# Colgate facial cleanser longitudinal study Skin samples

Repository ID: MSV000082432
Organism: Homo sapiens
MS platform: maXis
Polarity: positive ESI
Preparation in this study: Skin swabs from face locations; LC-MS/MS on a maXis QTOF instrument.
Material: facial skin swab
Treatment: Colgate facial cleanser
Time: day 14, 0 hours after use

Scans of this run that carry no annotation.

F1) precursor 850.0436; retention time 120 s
m/z       intensité
236.9589  99
245.9404  61
247.0091  59
257.9341  50
299.9298  41
368.9807  43
405.6910  43
460.9905  46
583.9813  51
675.9837  98
676.9582  41
808.0070  999
809.0165  231
850.0439  428

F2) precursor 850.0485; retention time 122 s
m/z       intensité
175.9870  57
232.9184  62
245.9374  75
299.9207  84
411.9375  54
436.1738  69
451.9508  61
563.9575  53
655.9768  68
675.9768  190
807.9946  999
808.9880  88
810.0062  62
850.0517  307

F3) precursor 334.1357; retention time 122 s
m/z       intensité
130.0626  272
146.0657  275
159.0946  196
173.1252  177
174.0698  169
176.1070  206
188.0708  999
201.1257  395
211.0984  187
298.1235  177
303.1326  253
317.1147  184
332.2242  226
334.1333  371

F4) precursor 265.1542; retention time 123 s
m/z       intensité
93.0453   70
98.9750   70
110.0729  90
116.0719  253
117.0743  89
120.0792  99
145.0659  108
166.0840  98
189.1269  69
191.0974  75
213.0127  77
219.1660  76
249.1454  92
265.1517  999

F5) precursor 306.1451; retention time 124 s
m/z       intensité
87.0554   899
89.0604   913
101.0685  942
110.0712  785
121.0864  942
127.0779  770
149.0997  970
160.0677  970
178.1132  814
215.0171  956
281.0078  999
281.9757  799
290.1074  956
304.1881  885

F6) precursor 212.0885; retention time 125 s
m/z       intensité
109.1048  111
125.9882  71
143.9969  75
149.0558  111
162.0035  101
212.0916  999

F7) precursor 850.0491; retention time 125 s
m/z       intensité
225.0059  77
236.0807  50
246.9111  43
277.9226  48
307.9739  46
320.9201  52
344.9311  42
408.1329  47
563.9654  175
655.9886  48
675.9761  101
808.0078  999
809.0009  198
850.0454  502

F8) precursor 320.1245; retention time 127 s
m/z       intensité
132.0987  448
146.1226  406
158.0960  327
159.1073  291
163.1183  327
170.0526  303
171.1071  999
173.1300  327
188.1099  339
216.1490  303
236.1267  460
247.1071  400
260.1073  291
320.1269  406

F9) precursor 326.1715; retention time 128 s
m/z       intensité
95.0806   118
113.0935  99
114.0976  116
116.0754  222
136.0697  99
190.0878  95
213.1572  97
223.1639  109
251.0479  92
252.1469  120
281.1747  176
291.1358  95
303.1173  106
326.1670  999

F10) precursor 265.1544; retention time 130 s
m/z       intensité
84.0766   21
104.0474  32
116.0688  174
117.0710  24
120.0771  187
121.0720  27
124.0862  47
136.1141  26
166.0812  229
167.0900  74
171.1035  33
216.1371  24
263.1379  70
265.1510  999

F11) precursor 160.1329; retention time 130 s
m/z       intensité
86.0948   328
115.9813  102
160.1310  999

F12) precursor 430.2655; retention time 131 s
m/z       intensité
133.0626  132
157.1307  307
185.1281  239
186.1298  180
199.1778  135
246.1418  799
253.0689  113
283.1077  100
298.2146  542
330.1964  112
353.1561  98
403.1364  95
428.2670  107
430.2700  999

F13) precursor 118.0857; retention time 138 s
m/z       intensité
118.0628  186
118.0870  999

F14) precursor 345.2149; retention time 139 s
m/z       intensité
166.0805  192
186.1252  200
187.1031  389
201.1243  266
214.1160  717
215.0983  548
246.1469  653
247.1399  270
282.1637  223
283.1800  185
327.1998  999
328.1783  278
328.1973  274
329.1931  198

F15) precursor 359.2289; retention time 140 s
m/z       intensité
86.0961   654
110.0728  699
116.0724  618
132.0995  999
186.0619  572
213.1260  990
228.1327  745
229.1131  926
231.1699  972
247.1489  699
256.1848  618
270.1994  645
323.1991  590
341.1846  881

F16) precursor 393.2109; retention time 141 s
m/z       intensité
134.0789  97
149.0241  224
167.0648  94
183.1503  171
195.1011  95
199.1823  94
201.1257  98
205.0941  135
207.1075  136
213.1593  262
232.1052  101
238.1202  120
326.1778  128
393.2053  999

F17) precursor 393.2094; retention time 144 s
m/z       intensité
115.0886  76
136.0843  92
156.0724  71
173.1338  68
182.0783  150
189.0016  78
191.0906  75
217.0916  66
233.1289  68
237.1276  127
259.1057  90
262.1236  91
391.3170  85
393.2097  999

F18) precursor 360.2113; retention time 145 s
m/z       intensité
110.0724  435
117.0771  340
120.0820  370
163.0718  555
203.1393  385
217.1442  395
229.1191  754
231.1656  999
242.1494  375
243.1331  360
247.1455  390
277.0947  340
342.1968  480
358.1921  395

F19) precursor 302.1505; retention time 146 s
m/z       intensité
86.0962   249
114.0527  190
132.0797  187
133.1058  241
152.0550  185
155.0820  172
159.0914  637
171.0791  167
175.1222  177
240.1365  175
261.1823  247
285.1217  999
286.1231  455
302.1532  537

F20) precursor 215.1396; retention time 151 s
m/z       intensité
93.0684   115
137.0979  159
154.1211  531
155.1031  192
156.1195  57
161.1153  291
172.1307  999
197.1262  194
198.0729  135
198.1537  135
215.1408  565

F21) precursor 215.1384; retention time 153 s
m/z       intensité
95.0855   83
136.1068  148
138.0877  28
154.1227  168
159.0274  83
172.1345  999
173.1416  115
197.0970  53
197.1319  441
215.1362  597

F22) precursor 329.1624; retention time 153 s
m/z       intensité
107.0489  241
149.0569  160
175.0409  205
199.1429  517
200.1490  173
203.0473  270
207.0848  168
209.1537  181
213.1564  176
234.1203  246
243.1397  194
254.1628  178
269.1339  999
329.1662  406

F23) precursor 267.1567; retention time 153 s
m/z       intensité
86.0946   63
87.1006   56
110.0692  67
120.0832  51
165.0607  52
175.0734  64
175.1141  71
200.9543  62
216.1327  63
225.1283  59
231.1294  122
249.1091  134
250.1882  50
267.1563  999

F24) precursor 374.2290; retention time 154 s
m/z       intensité
116.0719  535
132.1003  786
162.0747  985
184.1120  322
185.1646  696
192.0839  374
197.1265  488
199.0936  999
214.1457  374
243.1308  568
276.1344  521
319.1314  369
372.7016  412
374.2270  857

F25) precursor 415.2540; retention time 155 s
m/z       intensité
89.0601   194
129.1011  129
133.0840  615
176.0889  149
177.1144  181
204.1410  121
221.1390  254
226.1185  103
239.1465  111
283.1439  111
283.1675  102
309.1958  118
371.2226  125
415.2526  999

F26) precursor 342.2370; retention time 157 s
m/z       intensité
110.0686  143
145.0541  207
181.0527  165
182.0513  156
183.1505  659
205.1234  156
226.1139  170
228.1786  168
229.1563  294
245.1710  151
251.0879  182
252.1084  197
302.0900  156
342.2418  999

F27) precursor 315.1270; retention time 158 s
m/z       intensité
97.0652   177
102.0914  140
143.1170  168
149.0655  320
169.0742  163
185.1302  999
191.1033  166
203.1443  152
215.0868  202
223.1747  157
234.1721  149
238.1402  199
251.1794  275
270.1345  166

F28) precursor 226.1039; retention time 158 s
m/z       intensité
95.0841   230
113.0172  288
127.1148  304
186.9599  284
209.1550  645
226.1052  999

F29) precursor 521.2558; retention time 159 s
m/z       intensité
86.0984   93
133.0849  84
180.1195  116
181.1015  98
219.0937  92
259.1161  95
272.1245  107
333.0006  108
345.1117  83
387.1787  102
390.1462  97
503.2983  111
518.3571  86
521.2578  999

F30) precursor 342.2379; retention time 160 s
m/z       intensité
118.0853  116
127.0381  129
163.0738  102
183.0540  116
183.1459  505
201.1201  92
211.1364  360
213.1607  216
226.1186  90
227.1734  111
229.1527  345
245.1837  184
326.1646  105
342.2339  999

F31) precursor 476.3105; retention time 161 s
m/z       intensité
160.1321  286
177.1080  380
178.1187  192
204.0654  192
204.1250  251
207.1371  210
229.1611  204
255.0014  207
262.1189  207
312.1879  283
326.1649  204
344.1487  210
459.2809  999
460.2879  339

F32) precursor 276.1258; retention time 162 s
m/z       intensité
86.0056   882
109.0973  743
127.1111  999
154.1266  662
189.0980  662
212.1095  871
213.1027  976
219.0703  917
224.1253  685
230.0051  941
230.1188  685
241.1410  871
259.1022  778
274.1651  929

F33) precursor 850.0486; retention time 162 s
m/z       intensité
165.9336  45
260.9179  50
308.9672  62
348.9714  69
440.0078  57
543.9653  76
563.9665  55
605.2167  108
655.9866  84
675.9840  86
808.0107  999
809.0134  186
810.0174  46
850.0510  240

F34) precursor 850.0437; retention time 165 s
m/z       intensité
199.0547  60
211.1550  92
262.1285  55
339.9282  71
359.9467  98
451.9484  66
471.9543  63
480.9854  57
675.9881  144
676.9847  73
711.3033  67
807.9985  999
809.0078  264
850.0394  305

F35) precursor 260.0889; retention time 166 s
m/z       intensité
120.0852  50
125.0583  58
128.0732  85
142.0614  128
149.0961  33
192.0373  57
214.1870  60
244.1263  45
258.2586  58
260.0917  999

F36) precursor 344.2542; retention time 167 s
m/z       intensité
86.0947   78
132.1015  199
181.0488  515
182.0532  164
185.1637  460
199.0628  117
208.0568  69
213.1600  999
214.1646  122
229.1560  95
231.1724  103
245.1877  109
342.2450  93
344.2548  145

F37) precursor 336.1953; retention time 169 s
m/z       intensité
120.0819  481
143.1136  657
149.0637  592
151.0941  611
166.0945  527
171.1125  879
202.1424  629
224.1675  805
279.1614  518
316.2068  712
317.1366  555
318.2482  564
319.1645  999
334.1978  500

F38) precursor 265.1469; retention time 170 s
m/z       intensité
120.0842  135
129.0716  68
171.0705  53
181.1308  130
188.0829  65
191.1179  76
194.1192  190
201.0865  57
219.1061  55
221.1320  68
231.1243  124
233.1274  62
249.1119  999
265.1459  318

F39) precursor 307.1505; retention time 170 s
m/z       intensité
101.0638  150
120.0784  110
175.1066  86
181.0463  205
189.1636  97
195.1287  112
227.0907  154
247.1073  103
289.1353  189
290.1330  114
305.1086  158
305.1215  169
305.1861  117
307.1548  999

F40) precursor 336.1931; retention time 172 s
m/z       intensité
120.0868  517
126.0921  348
129.0351  299
155.0640  304
171.1133  352
172.1204  314
177.1021  999
205.0973  574
207.1199  333
246.1148  299
249.1127  294
291.1653  618
318.1794  333
319.1776  521

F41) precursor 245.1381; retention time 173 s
m/z       intensité
86.0936   72
107.0850  76
125.0939  161
135.0786  73
139.0763  66
139.1438  77
172.0977  80
189.1112  157
193.1590  79
197.1030  81
198.0009  85
227.1328  165
229.1472  67
245.1403  999

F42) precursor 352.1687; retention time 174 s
m/z       intensité
120.0764  672
136.0945  508
175.0826  391
181.1051  596
185.1304  999
197.1311  479
203.1401  397
267.1417  391
272.1011  385
291.1685  526
313.2075  385
316.2219  432
317.1731  403
319.1891  356

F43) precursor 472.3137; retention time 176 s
m/z       intensité
160.1306  144
183.1276  149
187.1092  190
199.1840  399
201.1208  124
227.1070  124
227.1734  301
246.1427  999
246.1929  128
337.1680  126
341.2182  310
342.2023  174
343.1991  168
472.3089  694

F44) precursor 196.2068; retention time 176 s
m/z       intensité
117.9881  51
161.1332  143
196.2055  999

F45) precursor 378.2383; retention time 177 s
m/z       intensité
120.0854  736
213.1598  289
216.1051  318
217.1328  512
219.1440  410
245.1277  406
247.1437  479
249.1270  505
261.1528  490
262.1546  227
263.1436  340
266.1561  245
372.2237  296
376.2223  999

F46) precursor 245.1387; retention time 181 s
m/z       intensité
125.0958  109
171.1026  108
172.1048  78
189.1083  254
200.0978  33
214.0866  90
216.0886  93
227.1301  148
228.1351  45
228.1599  166
229.0853  54
229.1108  63
243.2361  78
245.1354  999

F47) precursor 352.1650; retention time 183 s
m/z       intensité
116.0698  513
121.0315  448
170.0653  756
204.1086  700
205.1332  448
246.0506  709
254.0888  448
283.1711  513
293.1238  560
293.1530  709
317.1476  485
331.3209  476
335.1411  793
350.1940  999

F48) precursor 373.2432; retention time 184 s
m/z       intensité
125.0556  222
177.0942  208
186.1211  250
201.1311  313
205.1007  293
211.1790  236
214.1185  999
245.0077  202
257.1654  219
274.1666  245
282.1770  222
328.2160  333
356.2148  273
373.2454  609

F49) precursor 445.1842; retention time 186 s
m/z       intensité
120.0826  57
129.0983  73
130.0490  65
177.1080  67
238.0711  73
255.1183  72
261.1456  60
263.1396  63
276.0698  92
300.0688  64
318.1272  76
427.2392  78
428.2260  71
445.1815  999

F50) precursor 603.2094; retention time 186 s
m/z       intensité
180.0941  24
197.0986  30
227.0605  205
228.0618  41
245.0703  152
263.0805  195
265.0831  28
300.1440  26
370.1379  24
413.2574  24
415.1628  999
416.1649  187
417.1659  66
433.1895  31

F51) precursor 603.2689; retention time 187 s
m/z       intensité
136.0721  110
188.0674  112
205.0930  113
213.1580  129
227.0527  120
227.1654  112
245.0639  249
263.0746  303
341.1521  120
366.1676  113
413.2661  175
415.1599  999
416.1621  205
440.1271  115

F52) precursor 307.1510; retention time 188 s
m/z       intensité
85.0647   135
111.0450  131
116.1079  106
123.1149  135
147.1185  178
154.1245  123
161.0621  172
165.0941  125
184.0744  102
190.0869  96
241.0456  96
289.1404  143
292.1445  131
307.1493  999

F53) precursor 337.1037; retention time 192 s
m/z       intensité
100.0761  167
120.0780  105
130.1270  107
144.0975  117
166.0873  476
276.1180  218
293.2000  105
318.1740  128
321.0844  109
331.2091  177
335.1161  109
335.1792  363
335.2226  241
337.1024  999

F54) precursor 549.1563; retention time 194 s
m/z       intensité
153.0999  62
187.0728  76
231.0637  49
267.8981  67
309.2178  168
313.1902  54
338.1177  83
346.1521  71
391.1902  74
431.5066  62
473.3167  62
527.4923  52
532.2272  59
549.1609  999

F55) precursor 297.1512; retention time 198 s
m/z       intensité
95.0849   235
109.1015  380
133.0602  441
147.1153  277
177.0872  359
205.1696  228
211.0754  356
223.1674  334
227.0657  295
237.0890  540
246.1332  274
257.2463  313
279.1350  953
297.1508  999

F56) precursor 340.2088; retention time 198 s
m/z       intensité
129.0656  119
129.1072  91
159.0782  83
175.0733  87
181.0542  102
217.0777  121
219.1811  79
257.1393  106
309.0902  123
311.1939  164
313.0829  87
323.1493  121
338.2006  398
340.2065  999

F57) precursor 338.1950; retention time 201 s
m/z       intensité
99.0454   200
165.0935  174
172.1365  155
179.1074  184
235.0871  66
237.0924  125
240.1505  112
261.1082  66
301.1436  102
311.1928  164
314.2178  286
317.0307  181
320.1788  125
338.1925  999

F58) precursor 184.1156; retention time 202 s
m/z       intensité
101.0408  222
113.0600  150
156.1353  150
161.0992  60
162.0924  127
165.0972  155
167.0221  155
167.1503  112
179.1104  348
184.1151  999

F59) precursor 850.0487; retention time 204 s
m/z       intensité
155.9836  93
217.1410  95
256.9729  105
258.9753  130
305.0934  108
357.9528  97
359.9406  118
431.9537  139
471.9675  121
583.9739  121
675.9875  180
808.0010  999
809.0039  334
850.0508  743

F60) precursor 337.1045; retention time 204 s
m/z       intensité
101.0572  169
116.0505  177
123.0367  230
155.1129  219
203.0595  200
209.1242  238
222.0784  223
259.1399  230
277.1770  157
279.1129  150
300.1682  184
315.1807  161
335.1859  999
335.2400  146
